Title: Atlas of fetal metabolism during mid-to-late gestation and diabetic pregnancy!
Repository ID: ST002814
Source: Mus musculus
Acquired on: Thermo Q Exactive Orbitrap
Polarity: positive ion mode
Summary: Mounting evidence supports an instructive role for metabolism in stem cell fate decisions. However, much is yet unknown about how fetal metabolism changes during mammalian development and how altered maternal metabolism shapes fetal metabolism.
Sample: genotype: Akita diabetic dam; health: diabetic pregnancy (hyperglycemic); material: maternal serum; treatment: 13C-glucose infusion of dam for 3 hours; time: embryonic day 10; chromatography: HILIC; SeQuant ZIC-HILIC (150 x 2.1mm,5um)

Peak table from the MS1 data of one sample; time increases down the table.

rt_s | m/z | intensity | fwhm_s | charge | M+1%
1172 | 218.9479 | 2.7e4 | 297 | - | -
1172 | 212.0100 | 2.3e4 | 25 | - | -
1172 | 106.9716 | 9.1e3 | 304 | - | -
1172 | 306.9271 | 7.6e3 | 294 | - | -
1172 | 236.9975 | 5.5e3 | 266 | - | -
1176 | 384.9039 | 1.1e4 | 286 | - | -
1176 | 462.8552 | 5.6e3 | 210 | - | -
1176 | 216.1590 | 3.8e3 | 29 | - | -
1179 | 296.9248 | 4.0e4 | 289 | - | -
1179 | 212.0527 | 1.4e4 | 78 | - | -
1179 | 205.1177 | 3.9e3 | 94 | - | -
1183 | 143.0392 | 1.6e5 | 315 | - | -
1183 | 257.1522 | 7.0e4 | 307 | - | -
1183 | 219.9820 | 4.9e4 | 293 | - | -
1183 | 176.1274 | 4.6e3 | 82 | - | -
1183 | 288.1946 | 4.6e3 | 115 | - | -
1183 | 239.1481 | 4.2e3 | 93 | - | -
1186 | 422.8623 | 1.8e4 | 300 | - | -
1186 | 228.9502 | 1.2e4 | 304 | - | -
1186 | 102.0131 | 8.0e3 | 319 | - | -
1186 | 524.8551 | 7.0e3 | 272 | - | -
1186 | 440.8733 | 6.4e3 | 250 | - | -
1186 | 210.0606 | 6.0e3 | 247 | - | -
1186 | 428.2738 | 4.4e3 | 54 | - | -
1186 | 300.9093 | 4.2e3 | 40 | - | -
1186 | 216.1226 | 4.2e3 | 130 | - | -
1186 | 161.0496 | 4.1e3 | 76 | - | -
1186 | 198.1484 | 4.0e3 | 25 | - | -
1186 | 110.0601 | 3.8e3 | 57 | - | -
1190 | 262.9370 | 1.0e4 | 297 | - | -
1190 | 215.1569 | 4.3e3 | 50 | - | -
1190 | 150.0262 | 4.2e3 | 54 | - | -
1193 | 258.1557 | 7.5e3 | 286 | - | -
1193 | 316.9898 | 7.4e3 | 250 | - | -
1193 | 134.0806 | 5.3e3 | 315 | - | -
1197 | 212.0593 | 4.1e4 | 65 | - | -
1197 | 280.8978 | 5.0e3 | 182 | - | -
1197 | 297.9245 | 4.5e3 | 82 | - | -
1201 | 212.1242 | 2.1e4 | 29 | - | -
1201 | 162.0701 | 1.5e4 | 308 | - | -
